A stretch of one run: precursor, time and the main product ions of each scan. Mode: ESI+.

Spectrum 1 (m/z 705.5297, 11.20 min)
[211.0901] 18 / [223.0655] 20 / [239.0763] 11 / [250.1567] 15 / [285.0091] 24 / [288.0147] 5 / [355.0645] 13 / [356.0757] 10 / [357.0630] 8 / [358.0628] 15 / [359.0294] 21 / [360.0276] 22 / [389.4039] 19 / [430.0847] 14 / [431.0903] 12 / [433.0863] 13 / [448.3922] 11 / [457.3327] 7 / [477.3228] 13 / [478.3097] 13 / [495.4495] 7 / [517.4146] 31 / [531.4614] 5 / [540.9932] 9 / [551.3129] 7 / [567.4927] 9 / [640.7405] 6 / [649.4790] 12 / [659.5221] 11 / [663.4323] 9 / [697.9669] 7 / [702.6876] 20 / [703.4608] 18 / [705.5299] 100

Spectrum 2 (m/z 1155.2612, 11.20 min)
[223.0609] 26 / [224.0600] 12 / [225.0474] 11 / [226.0628] 16 / [268.0008] 13 / [285.0116] 10 / [297.0874] 11 / [299.0564] 35 / [300.0645] 14 / [301.0637] 19 / [303.0115] 10 / [315.1106] 11 / [344.0178] 16 / [355.0773] 82 / [356.0684] 58 / [357.0648] 21 / [358.0735] 10 / [359.0244] 26 / [360.0343] 25 / [361.0192] 11 / [362.0198] 15 / [371.1031] 45 / [372.1054] 31 / [373.1062] 53 / [374.0952] 25 / [375.0688] 10 / [415.0368] 13 / [431.0867] 39 / [432.0801] 13 / [433.0835] 13 / [448.1281] 10 / [449.1178] 19 / [629.4268] 11 / [1150.2712] 10 / [1153.2549] 100 / [1155.2494] 95

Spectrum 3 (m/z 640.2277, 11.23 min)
[175.0724] 3 / [207.0683] 2 / [223.0620] 4 / [224.0556] 3 / [237.0798] 100 / [237.2123] 1 / [238.0820] 26 / [239.0777] 11 / [244.9677] 2 / [256.0929] 5 / [267.2781] 2 / [281.0545] 6 / [295.1143] 3 / [299.0599] 3 / [301.0550] 3 / [301.0958] 2 / [310.3145] 4 / [311.1079] 7 / [338.1053] 4 / [341.0132] 3 / [429.1736] 3 / [441.2043] 3 / [462.4285] 3 / [464.2935] 4 / [523.4938] 2 / [580.4667] 2 / [582.3873] 4 / [583.5365] 2 / [605.3640] 2 / [633.0019] 2 / [638.5527] 2

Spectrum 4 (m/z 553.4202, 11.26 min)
[225.0383] 12 / [240.0681] 14 / [281.0469] 8 / [299.0575] 29 / [300.0652] 6 / [311.3831] 5 / [371.2263] 10 / [478.9912] 10 / [535.0657] 13 / [550.6258] 17 / [551.3480] 11 / [551.6149] 11 / [553.4252] 100

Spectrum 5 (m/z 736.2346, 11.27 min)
[200.8561] 1 / [223.0659] 7 / [224.0678] 3 / [225.0793] 4 / [228.0784] 1 / [237.0803] 100 / [238.0809] 45 / [239.0776] 70 / [240.0762] 21 / [241.0772] 5 / [241.8917] 1 / [283.0551] 1 / [285.0432] 1 / [299.0702] 3 / [302.0762] 1 / [305.0140] 1 / [311.1027] 5 / [312.0934] 3 / [313.0936] 2 / [314.1052] 3 / [355.0681] 2 / [356.0722] 1 / [357.0677] 2 / [358.0564] 1 / [359.0629] 1 / [360.8754] 1 / [361.0203] 1 / [362.0319] 1 / [373.2617] 2 / [374.0947] 1 / [431.0860] 2 / [452.3378] 1 / [664.5382] 1 / [733.0472] 1 / [734.4990] 1

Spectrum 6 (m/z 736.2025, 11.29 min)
[208.0752] 3 / [223.0637] 4 / [224.0655] 5 / [225.0412] 3 / [225.0594] 5 / [228.2062] 3 / [237.0800] 100 / [238.0808] 45 / [239.0779] 56 / [240.0753] 21 / [241.0863] 3 / [241.1261] 4 / [245.0899] 3 / [247.0110] 2 / [257.0793] 2 / [260.0561] 2 / [269.2462] 3 / [281.0508] 2 / [298.0424] 3 / [299.0689] 3 / [301.0518] 4 / [311.0887] 4 / [312.0985] 6 / [313.0939] 9 / [314.0868] 6 / [356.0781] 3 / [360.1112] 2 / [389.1128] 2 / [483.3443] 2 / [503.1172] 3 / [533.8166] 2 / [579.2854] 2 / [615.4857] 2 / [669.4371] 2 / [732.5599] 2 / [732.8411] 3

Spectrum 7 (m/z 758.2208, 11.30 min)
[207.0349] 5 / [221.0871] 10 / [225.0422] 42 / [226.0406] 7 / [239.0954] 33 / [266.9969] 6 / [281.0528] 33 / [282.0512] 11 / [285.0109] 7 / [286.0063] 4 / [299.0611] 100 / [300.0654] 22 / [301.0576] 14 / [303.0205] 5 / [327.9701] 5 / [341.0175] 41 / [342.0145] 12 / [342.9930] 4 / [344.9798] 9 / [345.9786] 4 / [355.0685] 41 / [356.0740] 15 / [357.0643] 8 / [359.0294] 70 / [360.0309] 13 / [361.0183] 9 / [415.0376] 62 / [416.0391] 27 / [417.0415] 10 / [418.0295] 5 / [429.0940] 31 / [430.0901] 7 / [433.0349] 4 / [475.0054] 5 / [503.1020] 10 / [504.1061] 6

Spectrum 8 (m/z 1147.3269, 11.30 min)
[223.0645] 12 / [224.0713] 7 / [225.0444] 8 / [226.0379] 7 / [239.1002] 7 / [240.1074] 7 / [281.0509] 11 / [282.0438] 8 / [285.0079] 11 / [298.0855] 9 / [299.0595] 32 / [300.0617] 12 / [301.0501] 11 / [341.0130] 18 / [355.0671] 100 / [355.1309] 9 / [356.0689] 32 / [357.0624] 20 / [358.0638] 7 / [359.0321] 39 / [361.0259] 24 / [369.1212] 7 / [371.0984] 75 / [372.1039] 26 / [373.0984] 22 / [374.0904] 10 / [429.0861] 71 / [430.0849] 35 / [431.1011] 12 / [432.0840] 7 / [445.1215] 41 / [446.1145] 13 / [447.1169] 9 / [503.1158] 17 / [503.1723] 7 / [878.5865] 8

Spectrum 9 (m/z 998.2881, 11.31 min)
[223.0606] 10 / [225.0389] 14 / [239.0973] 12 / [281.0481] 12 / [285.0206] 7 / [299.0636] 38 / [300.0631] 11 / [341.0161] 7 / [355.0700] 100 / [356.0687] 35 / [357.0670] 16 / [359.0286] 38 / [359.1030] 7 / [360.0352] 9 / [361.0436] 7 / [371.0995] 39 / [372.1005] 11 / [373.0852] 12 / [375.0812] 5 / [416.0387] 12 / [429.0925] 41 / [430.0894] 21 / [431.0890] 10 / [431.1223] 8 / [445.1205] 18 / [445.1561] 8 / [446.1227] 9 / [447.0888] 8 / [447.1279] 11 / [448.1122] 8 / [478.9684] 5 / [503.1006] 9 / [505.0893] 6 / [771.0593] 7 / [874.0042] 5 / [942.7725] 7

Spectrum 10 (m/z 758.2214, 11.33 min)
[221.0844] 13 / [222.0821] 3 / [225.0415] 20 / [226.0441] 5 / [227.0233] 4 / [239.0949] 26 / [240.0949] 8 / [281.0508] 36 / [282.0501] 7 / [283.0474] 5 / [285.0096] 11 / [295.1037] 4 / [299.0616] 100 / [300.0629] 24 / [301.0597] 13 / [326.9671] 6 / [341.0189] 23 / [342.0171] 11 / [343.0136] 5 / [344.9763] 9 / [345.9764] 5 / [355.0686] 34 / [356.0720] 10 / [357.0681] 8 / [359.0282] 57 / [360.0284] 21 / [361.0277] 12 / [415.0365] 47 / [416.0382] 13 / [417.0335] 11 / [429.0888] 22 / [430.0868] 9 / [431.0861] 7 / [475.0019] 10 / [503.1093] 9 / [504.1089] 5

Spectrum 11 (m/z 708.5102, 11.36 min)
[220.1758] 11 / [255.1752] 17 / [279.2299] 7 / [337.2386] 10 / [356.1150] 7 / [439.2025] 15 / [495.2610] 27 / [496.2586] 13 / [551.2817] 5 / [551.3292] 100 / [552.3315] 29 / [552.4163] 4 / [553.3411] 21 / [559.5165] 9 / [563.8818] 6 / [589.5063] 12 / [607.3867] 57 / [607.4551] 4 / [608.3868] 34 / [609.4148] 4 / [620.5302] 7 / [663.4780] 23 / [664.4604] 23 / [665.4556] 10 / [676.5956] 9 / [687.4498] 6 / [705.4487] 7 / [705.5640] 9 / [705.6945] 7 / [706.1357] 10 / [706.4464] 13 / [706.6348] 7 / [706.6752] 8

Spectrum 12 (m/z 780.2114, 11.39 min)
[223.0648] 24 / [224.0602] 9 / [225.0464] 35 / [267.0001] 14 / [267.9988] 16 / [281.0486] 17 / [283.0453] 17 / [285.0113] 24 / [286.0107] 20 / [287.0057] 38 / [299.0649] 55 / [300.0597] 52 / [301.0599] 58 / [302.0570] 10 / [341.0150] 16 / [342.0190] 10 / [343.0094] 16 / [344.9755] 9 / [355.0722] 62 / [356.0703] 59 / [357.0694] 100 / [358.0709] 31 / [359.0266] 21 / [359.0684] 16 / [360.0269] 27 / [360.0675] 12 / [361.0281] 56 / [362.0300] 10 / [362.0490] 12 / [373.1010] 12 / [374.0880] 17 / [375.0780] 16 / [429.0878] 12 / [430.0945] 21 / [431.0899] 21 / [780.2026] 78

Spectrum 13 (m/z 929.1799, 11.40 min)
[207.0364] 2 / [225.0360] 1 / [237.0772] 2 / [249.1431] 2 / [269.9724] 2 / [333.2007] 3 / [355.0779] 3 / [356.0693] 3 / [357.0664] 5 / [358.0725] 2 / [359.0331] 2 / [361.0302] 3 / [370.1167] 2 / [431.0842] 3 / [432.0871] 3 / [495.3940] 2 / [532.4399] 2 / [542.1120] 2 / [591.5197] 2 / [627.5317] 2 / [647.2483] 2 / [651.4681] 2 / [653.4708] 2 / [777.5801] 2 / [869.2233] 100 / [869.3083] 2 / [869.3867] 2 / [869.6357] 2 / [870.2213] 87 / [871.2260] 63 / [872.2170] 28 / [873.2138] 9 / [873.6125] 2 / [874.2064] 5 / [874.2429] 3 / [926.7745] 2

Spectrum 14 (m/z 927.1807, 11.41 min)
[223.0625] 6 / [225.0441] 10 / [234.1789] 3 / [281.0438] 6 / [287.0050] 3 / [299.0604] 15 / [299.0956] 5 / [355.0717] 23 / [356.0673] 12 / [357.0664] 8 / [358.0705] 4 / [359.0282] 10 / [360.0332] 4 / [361.0256] 3 / [371.0952] 3 / [415.0363] 5 / [429.0927] 11 / [430.0840] 4 / [431.0803] 4 / [433.2529] 3 / [447.1144] 4 / [534.3439] 3 / [604.5411] 3 / [869.2239] 100 / [870.2195] 83 / [871.2192] 52 / [871.3224] 3 / [872.2274] 22 / [873.2209] 15 / [922.0151] 3 / [922.7555] 7 / [923.0080] 13 / [923.7572] 7 / [924.0197] 5 / [924.7275] 4 / [924.7635] 5

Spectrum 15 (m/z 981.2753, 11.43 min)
[207.0267] 9 / [221.0804] 27 / [222.0865] 13 / [225.0447] 22 / [239.0941] 16 / [241.0985] 8 / [242.0903] 8 / [265.1436] 8 / [281.0681] 14 / [282.0529] 8 / [299.0591] 60 / [313.1155] 10 / [341.0115] 12 / [355.0724] 100 / [356.0751] 12 / [357.0717] 13 / [357.1536] 8 / [359.0314] 36 / [361.0197] 15 / [374.0743] 8 / [400.9813] 21 / [415.0336] 20 / [416.0289] 13 / [417.0332] 10 / [429.0893] 49 / [431.0919] 10 / [431.2336] 9 / [462.9382] 8 / [489.0609] 9 / [549.0202] 11 / [869.2318] 9 / [870.2241] 9 / [908.7737] 8 / [923.7689] 10 / [924.7565] 8 / [979.6416] 9

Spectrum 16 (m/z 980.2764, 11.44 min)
[221.0830] 34 / [226.0428] 22 / [239.0951] 44 / [241.0971] 14 / [281.0501] 50 / [282.0488] 19 / [295.1048] 13 / [299.0584] 100 / [301.0565] 14 / [341.0200] 13 / [343.0092] 11 / [355.0722] 39 / [356.0704] 41 / [357.0700] 24 / [359.0266] 54 / [369.1162] 14 / [373.0713] 15 / [415.0365] 45 / [417.0373] 14 / [419.0103] 16 / [419.0383] 11 / [429.0910] 65 / [430.0846] 18 / [474.9953] 16 / [489.0505] 17 / [503.1029] 26 / [505.1102] 15 / [549.0135] 12 / [563.0738] 15 / [563.1022] 15 / [623.0268] 12 / [638.1197] 14 / [821.6040] 12 / [908.7734] 24 / [921.7567] 16 / [977.8259] 16

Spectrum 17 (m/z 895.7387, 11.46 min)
[240.2316] 15 / [257.1773] 16 / [263.2253] 14 / [299.2575] 14 / [324.3539] 7 / [328.2680] 11 / [354.9748] 15 / [386.9736] 10 / [429.2904] 16 / [439.3512] 11 / [469.3643] 18 / [579.5126] 10 / [591.5173] 7 / [595.4738] 9 / [597.4835] 6 / [600.5287] 24 / [601.5074] 14 / [615.5100] 9 / [617.5150] 20 / [621.2775] 10 / [638.4758] 7 / [721.4463] 9 / [727.2463] 10 / [729.4173] 12 / [756.4412] 18 / [792.9770] 13 / [835.6786] 6 / [837.2036] 12 / [838.6044] 6 / [848.6534] 10 / [864.8107] 13 / [892.6475] 9 / [893.6259] 10 / [893.7063] 13 / [894.1149] 9 / [895.7339] 100

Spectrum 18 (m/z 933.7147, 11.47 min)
[227.1284] 17 / [239.0933] 22 / [333.2176] 29 / [341.3031] 12 / [360.0451] 11 / [368.2335] 16 / [370.3479] 16 / [415.0435] 11 / [487.3868] 11 / [542.4269] 13 / [601.5333] 12 / [603.5283] 13 / [605.5386] 19 / [606.5515] 13 / [617.5450] 13 / [623.5015] 18 / [651.4542] 45 / [652.4619] 21 / [653.4706] 100 / [675.1011] 14 / [784.6637] 15 / [807.5921] 16 / [847.6362] 30 / [849.0096] 13 / [865.6883] 22 / [872.5258] 11 / [873.7001] 19 / [875.7000] 20 / [876.6849] 13 / [877.7057] 15 / [915.7169] 11 / [930.2179] 20 / [930.2755] 12 / [931.2182] 28 / [931.6978] 15 / [933.7158] 95

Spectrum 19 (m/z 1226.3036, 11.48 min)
[207.0259] 17 / [223.0633] 22 / [227.0253] 16 / [285.0020] 15 / [286.0126] 28 / [297.0788] 15 / [299.0618] 14 / [300.0613] 19 / [302.0693] 15 / [355.0684] 100 / [357.0508] 34 / [359.0491] 24 / [371.0962] 44 / [372.1036] 35 / [373.1186] 18 / [402.9828] 15 / [415.0452] 60 / [416.0403] 21 / [418.9918] 38 / [429.0911] 48 / [431.0666] 15 / [431.1117] 21 / [432.0744] 19 / [445.1267] 45 / [446.1234] 59 / [447.1174] 16 / [461.9698] 19 / [489.0508] 69 / [505.0864] 19 / [506.0906] 36 / [563.0834] 36 / [564.0798] 23 / [579.1003] 31 / [580.1017] 23 / [917.1375] 16 / [1033.6602] 18

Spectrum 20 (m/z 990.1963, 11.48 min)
[222.0830] 19 / [226.0375] 22 / [227.0355] 19 / [249.9186] 19 / [256.0899] 16 / [300.0657] 17 / [355.0728] 31 / [357.0622] 31 / [358.0680] 27 / [359.0253] 22 / [359.0902] 19 / [372.1088] 44 / [403.9728] 27 / [417.0370] 33 / [418.0326] 18 / [420.0032] 21 / [429.0936] 19 / [430.0982] 16 / [476.0112] 18 / [476.9992] 38 / [492.0516] 17 / [507.0790] 16 / [551.0244] 47 / [566.0776] 40 / [582.1022] 20 / [596.4667] 19 / [634.5289] 16 / [750.7080] 21 / [873.7170] 17 / [877.3760] 17 / [907.7551] 24 / [921.7708] 17 / [928.7887] 24 / [933.7255] 20 / [987.7448] 21 / [990.2080] 100

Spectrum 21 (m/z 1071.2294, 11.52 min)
[303.0182] 8 / [355.0653] 19 / [356.0760] 9 / [359.0264] 13 / [359.0562] 7 / [371.0930] 7 / [429.0845] 17 / [433.0745] 10 / [435.0736] 6 / [467.1062] 29 / [469.0992] 8 / [507.1033] 12 / [508.0839] 11 / [508.1215] 9 / [509.0902] 11 / [541.1199] 100 / [542.1229] 37 / [543.1465] 7 / [544.1127] 15 / [581.1100] 13 / [583.1217] 9 / [584.1149] 6 / [615.1406] 30 / [616.1398] 13 / [617.1365] 9 / [689.1627] 12 / [1003.2480] 47 / [1004.2403] 64 / [1005.2336] 71 / [1005.3310] 8 / [1006.2421] 44 / [1007.2502] 23 / [1008.2562] 17 / [1009.2513] 12 / [1012.2030] 7 / [1038.1740] 11

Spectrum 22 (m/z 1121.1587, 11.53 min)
[355.0617] 2 / [358.0573] 2 / [400.9843] 3 / [503.1022] 3 / [597.9348] 4 / [675.0015] 2 / [819.0394] 2 / [892.1678] 2 / [985.8841] 3 / [996.1002] 2 / [1001.3923] 3 / [1002.5512] 4 / [1003.2488] 79 / [1003.3800] 3 / [1003.5772] 2 / [1004.1035] 3 / [1004.2457] 70 / [1005.0289] 2 / [1005.2426] 100 / [1005.3724] 3 / [1006.2387] 44 / [1006.3499] 3 / [1006.4082] 2 / [1006.6736] 4 / [1007.2391] 16 / [1008.2398] 7 / [1009.2562] 12 / [1015.0389] 2 / [1018.6884] 4 / [1046.7184] 2 / [1061.1727] 2 / [1065.1948] 2 / [1078.3097] 3 / [1097.1705] 3 / [1118.1564] 4 / [1119.1173] 4

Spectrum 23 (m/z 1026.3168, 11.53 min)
[239.1038] 13 / [241.0977] 8 / [299.0465] 9 / [336.2409] 13 / [355.0704] 16 / [359.0558] 21 / [362.7625] 9 / [461.3333] 8 / [467.0970] 12 / [468.1053] 28 / [469.0632] 9 / [503.1226] 10 / [507.0931] 18 / [517.1476] 10 / [541.1275] 100 / [542.1224] 67 / [543.1268] 32 / [544.1131] 16 / [545.1268] 8 / [581.1044] 22 / [615.1315] 50 / [616.1317] 31 / [617.1503] 18 / [618.1454] 9 / [619.1364] 14 / [768.3559] 10 / [838.5834] 9 / [901.7595] 9 / [907.7801] 16 / [908.7650] 9 / [939.7460] 9 / [1022.2226] 11 / [1023.2213] 27 / [1023.3148] 8 / [1024.2200] 8 / [1024.8063] 10

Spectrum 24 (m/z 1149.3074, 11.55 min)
[223.0631] 62 / [224.0700] 14 / [225.0473] 9 / [225.0641] 8 / [281.0529] 14 / [282.0570] 9 / [284.0562] 7 / [285.0110] 12 / [288.0067] 7 / [297.0860] 10 / [299.0627] 52 / [300.0609] 13 / [341.0189] 10 / [355.0693] 91 / [356.0707] 30 / [357.0666] 19 / [358.0620] 7 / [359.0272] 11 / [360.0278] 17 / [361.0303] 8 / [371.1026] 47 / [372.1065] 20 / [373.0800] 16 / [415.0341] 7 / [418.9941] 8 / [429.0887] 100 / [429.2395] 7 / [430.0848] 27 / [431.0821] 17 / [445.1208] 18 / [446.1176] 12 / [447.1142] 9 / [448.1188] 8 / [503.1019] 19 / [505.1064] 12 / [541.1139] 9

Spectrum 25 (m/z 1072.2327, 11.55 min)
[240.0938] 11 / [267.9986] 11 / [285.0080] 16 / [299.0657] 25 / [300.0577] 13 / [355.0717] 35 / [356.0698] 31 / [357.0695] 26 / [359.0288] 15 / [371.0973] 19 / [373.0928] 16 / [429.0912] 15 / [433.0612] 11 / [467.1027] 48 / [507.0962] 22 / [509.0905] 13 / [541.1259] 74 / [542.1165] 74 / [543.1174] 33 / [544.1270] 25 / [546.1299] 11 / [581.1122] 18 / [582.1046] 14 / [583.1028] 13 / [615.1321] 19 / [618.1480] 17 / [692.1611] 20 / [908.7780] 12 / [1003.2543] 100 / [1004.2355] 84 / [1005.2335] 69 / [1006.2043] 26 / [1006.2484] 32 / [1007.2444] 23 / [1008.2309] 17 / [1010.2876] 12

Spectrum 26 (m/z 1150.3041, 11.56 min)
[207.0288] 4 / [210.0152] 4 / [221.0818] 7 / [223.0626] 26 / [224.0639] 9 / [225.0434] 5 / [225.0665] 6 / [239.0911] 7 / [266.9967] 5 / [281.0500] 16 / [282.0499] 6 / [283.0294] 4 / [297.0871] 14 / [299.0619] 52 / [300.0602] 10 / [301.0587] 11 / [355.0691] 100 / [356.0698] 24 / [357.0659] 20 / [358.0698] 8 / [359.0299] 28 / [361.0388] 5 / [371.0993] 49 / [372.1011] 14 / [373.0800] 15 / [374.0872] 8 / [415.0514] 9 / [429.0894] 55 / [430.0916] 39 / [431.0852] 22 / [445.1249] 7 / [446.1155] 6 / [447.1192] 7 / [503.1143] 14 / [504.0966] 5 / [505.1101] 5

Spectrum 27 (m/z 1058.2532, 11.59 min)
[221.0816] 23 / [225.0449] 11 / [226.0398] 13 / [229.0191] 10 / [239.0937] 21 / [240.0954] 12 / [285.0179] 15 / [300.0583] 11 / [301.0589] 16 / [355.0698] 100 / [356.0730] 24 / [357.0631] 17 / [359.0300] 21 / [361.0244] 11 / [371.1032] 16 / [371.1381] 11 / [401.0000] 20 / [415.0350] 13 / [416.0328] 41 / [418.9915] 27 / [429.0802] 21 / [431.0906] 12 / [448.1355] 13 / [475.0016] 21 / [476.0068] 24 / [489.0500] 11 / [490.0533] 16 / [505.0927] 18 / [543.3567] 11 / [549.0197] 13 / [563.0732] 12 / [564.0684] 19 / [581.1307] 17 / [637.0869] 14 / [1004.2393] 32 / [1018.7814] 12

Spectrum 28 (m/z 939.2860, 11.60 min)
[223.0542] 10 / [224.0641] 10 / [225.0405] 13 / [237.0809] 69 / [239.0932] 21 / [281.0534] 18 / [285.0091] 15 / [297.0844] 10 / [299.0625] 33 / [300.0674] 17 / [301.0751] 14 / [342.0190] 10 / [355.0683] 100 / [356.0690] 52 / [357.0676] 25 / [359.0283] 47 / [360.0278] 19 / [361.0235] 17 / [371.1007] 55 / [372.1004] 20 / [373.0974] 16 / [374.0757] 10 / [415.0401] 13 / [429.0936] 33 / [430.0966] 33 / [431.0799] 12 / [432.0784] 10 / [445.1226] 12 / [446.1221] 10 / [618.5112] 12 / [698.5292] 10 / [809.6370] 12 / [811.6389] 49 / [812.6608] 13 / [881.7690] 16 / [882.7741] 15

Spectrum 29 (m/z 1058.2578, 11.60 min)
[221.0814] 16 / [225.0461] 18 / [239.0672] 15 / [239.1126] 19 / [281.0481] 15 / [285.0183] 20 / [285.0759] 23 / [299.0560] 39 / [355.0699] 100 / [355.1564] 15 / [356.0762] 43 / [357.0643] 20 / [359.0274] 45 / [362.1748] 25 / [367.0886] 14 / [400.9812] 20 / [402.0053] 17 / [415.0371] 51 / [416.0347] 22 / [429.0887] 47 / [430.0880] 24 / [434.0291] 14 / [445.1209] 39 / [475.0051] 30 / [476.0108] 15 / [478.9472] 14 / [489.0584] 21 / [490.0461] 15 / [506.0930] 15 / [549.0216] 23 / [563.0710] 16 / [564.0816] 51 / [637.1018] 27 / [1003.2438] 24 / [1004.2567] 16 / [1005.2407] 22

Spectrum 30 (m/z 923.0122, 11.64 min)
[221.0851] 21 / [225.0429] 21 / [239.0938] 27 / [241.0876] 8 / [299.0594] 34 / [300.0635] 11 / [319.2212] 15 / [341.0262] 14 / [355.0676] 62 / [355.1104] 9 / [356.0678] 42 / [359.0323] 22 / [360.0334] 11 / [397.7168] 9 / [400.9869] 13 / [401.9842] 9 / [415.0273] 8 / [418.9917] 9 / [431.1038] 8 / [463.0009] 8 / [489.0706] 8 / [490.0500] 10 / [503.1020] 16 / [534.9692] 17 / [535.9807] 9 / [536.9942] 9 / [550.0245] 21 / [551.0079] 8 / [623.0358] 26 / [623.1141] 9 / [643.5604] 8 / [655.1202] 13 / [711.1043] 11 / [919.7411] 13 / [920.7239] 8 / [923.0215] 100

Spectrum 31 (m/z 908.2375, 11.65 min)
[225.0363] 11 / [266.9959] 10 / [281.0495] 16 / [285.0092] 19 / [299.0634] 42 / [301.0858] 9 / [341.0191] 14 / [341.2945] 9 / [342.0191] 10 / [352.9329] 8 / [355.0706] 100 / [356.0657] 35 / [358.0869] 16 / [359.0235] 39 / [359.0635] 9 / [360.0328] 11 / [361.0239] 21 / [362.0244] 8 / [371.1176] 17 / [372.0927] 8 / [383.2554] 9 / [415.0362] 15 / [429.0856] 38 / [429.1188] 11 / [505.0920] 20 / [592.5200] 9 / [599.5008] 11 / [601.5129] 15 / [618.5137] 12 / [679.5025] 11 / [721.0164] 10 / [753.7352] 13 / [758.5814] 10 / [805.3166] 9 / [839.5307] 9 / [851.7025] 10

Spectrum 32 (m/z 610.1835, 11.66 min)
[189.1059] 6 / [221.0836] 43 / [239.0932] 22 / [240.0951] 7 / [262.0799] 8 / [266.9972] 12 / [267.9994] 6 / [268.9821] 10 / [281.0505] 22 / [281.1067] 7 / [283.0476] 7 / [285.0089] 74 / [286.0115] 19 / [287.0091] 13 / [299.0617] 44 / [300.0633] 9 / [301.0661] 18 / [303.0142] 10 / [341.0176] 12 / [344.9747] 22 / [355.0681] 100 / [356.0733] 70 / [357.0681] 35 / [373.0867] 7 / [374.0887] 8 / [375.0766] 12 / [400.9909] 32 / [401.9877] 8 / [415.0348] 18 / [418.9988] 24 / [420.9954] 7 / [430.0774] 7 / [479.4424] 7 / [577.1500] 7 / [606.6073] 7 / [607.3167] 6

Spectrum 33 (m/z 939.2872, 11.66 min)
[221.0873] 9 / [223.0725] 8 / [225.0562] 15 / [228.0171] 9 / [237.0781] 66 / [281.0548] 17 / [299.0588] 24 / [301.0576] 12 / [303.0243] 8 / [344.0227] 11 / [355.0716] 100 / [356.0686] 28 / [357.0750] 14 / [359.0253] 35 / [360.0229] 13 / [361.0262] 18 / [371.1032] 25 / [373.0863] 20 / [415.0370] 22 / [429.0889] 34 / [430.0905] 10 / [431.0869] 10 / [445.1212] 24 / [503.1076] 9 / [518.4432] 10 / [603.5198] 12 / [605.5502] 10 / [618.5123] 8 / [718.5544] 10 / [809.6326] 12 / [811.6426] 49 / [812.6492] 11 / [813.6588] 14 / [881.7596] 13 / [882.7744] 21 / [923.7746] 10

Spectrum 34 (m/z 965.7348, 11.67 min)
[239.0884] 13 / [265.2491] 5 / [299.0562] 8 / [366.8970] 8 / [432.3650] 8 / [585.4780] 5 / [600.5140] 6 / [617.6943] 9 / [624.5035] 11 / [629.5379] 9 / [709.4228] 6 / [725.4803] 6 / [725.5760] 6 / [740.6149] 6 / [751.5068] 6 / [781.6848] 9 / [790.9952] 9 / [793.6231] 7 / [794.6599] 7 / [800.5919] 7 / [818.0347] 8 / [837.6646] 15 / [838.6545] 6 / [840.6500] 6 / [897.7272] 10 / [900.7429] 7 / [907.3832] 7 / [907.7697] 100 / [908.7744] 59 / [908.9872] 6 / [909.7480] 12 / [909.7953] 11 / [910.7686] 9 / [913.6890] 8 / [962.7365] 10 / [965.7229] 9

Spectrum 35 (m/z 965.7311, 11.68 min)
[187.1470] 7 / [267.0860] 10 / [337.8307] 7 / [441.2142] 7 / [445.3333] 6 / [451.2922] 10 / [583.2264] 10 / [587.4149] 9 / [599.0464] 7 / [605.5560] 7 / [616.8152] 7 / [628.4494] 8 / [654.5514] 5 / [697.0633] 5 / [699.6420] 6 / [767.6212] 5 / [795.6404] 22 / [796.6489] 6 / [829.6694] 8 / [835.5743] 6 / [837.6551] 6 / [838.5389] 5 / [838.6529] 6 / [839.3940] 6 / [839.6312] 9 / [871.6785] 6 / [897.7533] 6 / [902.7560] 6 / [903.7347] 10 / [907.7722] 100 / [908.7766] 67 / [909.7627] 31 / [910.7692] 6 / [961.8199] 8 / [962.7894] 6 / [963.2509] 7

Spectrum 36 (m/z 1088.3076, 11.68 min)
[223.0649] 9 / [237.0807] 84 / [238.0845] 9 / [239.0898] 7 / [241.0404] 7 / [241.0763] 7 / [285.0034] 12 / [297.0452] 5 / [297.0829] 21 / [299.0717] 16 / [301.0777] 7 / [314.1013] 6 / [342.2832] 9 / [355.0692] 100 / [356.0714] 47 / [357.0732] 13 / [360.0296] 12 / [360.0717] 8 / [361.0327] 6 / [371.1045] 41 / [372.0984] 13 / [373.0954] 18 / [415.0334] 13 / [429.0966] 24 / [429.2305] 6 / [430.0905] 6 / [430.1248] 5 / [431.0821] 20 / [433.0802] 6 / [445.1259] 17 / [446.1004] 8 / [505.0887] 7 / [545.1356] 5 / [563.3815] 7 / [899.6837] 5 / [1017.2864] 13

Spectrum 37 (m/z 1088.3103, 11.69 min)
[223.0645] 12 / [233.1687] 7 / [237.0772] 49 / [238.0788] 5 / [239.0798] 7 / [251.9606] 6 / [253.1050] 7 / [268.9794] 5 / [285.0110] 8 / [297.0782] 14 / [298.0714] 5 / [299.0671] 37 / [300.0582] 11 / [301.0627] 13 / [311.0999] 6 / [313.2095] 6 / [339.0293] 5 / [341.0213] 18 / [343.0149] 10 / [355.0710] 100 / [356.0701] 37 / [357.0696] 14 / [359.0277] 28 / [361.0307] 11 / [371.1011] 51 / [372.1088] 22 / [373.0862] 15 / [415.0473] 7 / [429.0942] 29 / [430.0976] 18 / [431.0970] 5 / [445.1256] 25 / [447.1172] 8 / [602.5612] 5 / [1018.2990] 9 / [1018.7142] 6

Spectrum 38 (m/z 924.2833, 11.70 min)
[215.1631] 2 / [223.0642] 6 / [225.0511] 2 / [281.0493] 6 / [282.0089] 2 / [298.0825] 2 / [299.0635] 11 / [341.0183] 3 / [355.0731] 24 / [356.0681] 11 / [357.0685] 8 / [361.0212] 3 / [371.0974] 4 / [372.1033] 5 / [373.0856] 3 / [375.0797] 4 / [400.9925] 3 / [415.0388] 3 / [416.0396] 3 / [417.0284] 2 / [429.0872] 8 / [430.0940] 10 / [445.1196] 3 / [447.1160] 2 / [503.1010] 2 / [519.1015] 4 / [549.0303] 2 / [577.7502] 2 / [677.9681] 3 / [719.9827] 2 / [790.0073] 2 / [921.7372] 9 / [921.8380] 2 / [922.0123] 100 / [922.2399] 4 / [922.7516] 5

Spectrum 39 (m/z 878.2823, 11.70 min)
[208.8935] 1 / [217.1031] 2 / [218.1035] 1 / [223.0632] 7 / [224.0724] 6 / [226.0431] 2 / [237.0793] 100 / [238.0785] 22 / [239.0782] 11 / [240.0801] 2 / [241.0781] 2 / [255.0875] 2 / [281.0522] 3 / [299.0616] 3 / [300.0547] 1 / [311.1018] 4 / [313.0911] 2 / [319.2289] 1 / [339.0330] 2 / [342.0246] 2 / [355.0649] 1 / [355.0963] 2 / [360.0323] 2 / [369.0826] 1 / [385.1110] 2 / [445.1190] 1 / [467.2683] 1 / [527.2967] 1 / [536.9683] 1 / [546.5378] 1 / [608.1891] 1 / [777.5649] 1 / [805.7178] 1 / [874.2131] 1 / [875.7117] 2 / [876.6846] 1

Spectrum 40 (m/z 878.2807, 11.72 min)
[187.1454] 1 / [217.1033] 2 / [222.0976] 1 / [223.0262] 1 / [223.0659] 3 / [224.0598] 2 / [224.1675] 1 / [225.0581] 1 / [237.0787] 100 / [238.0811] 22 / [238.1282] 1 / [239.0766] 7 / [297.1111] 2 / [299.0562] 3 / [311.1003] 14 / [312.0975] 6 / [355.0642] 2 / [356.0709] 3 / [369.0782] 1 / [370.0822] 1 / [371.0746] 1 / [385.1231] 1 / [387.1216] 2 / [460.1335] 1 / [474.9961] 1 / [536.4252] 1 / [594.2527] 1 / [595.4818] 1 / [603.5059] 1 / [607.1876] 1 / [757.5923] 1 / [817.4185] 1 / [823.6685] 1 / [874.5769] 1 / [875.6602] 1 / [876.1691] 1

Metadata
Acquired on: maXis
Run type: blank
Method: C18 reversed phase, ESI, maXis Q-TOF
Title: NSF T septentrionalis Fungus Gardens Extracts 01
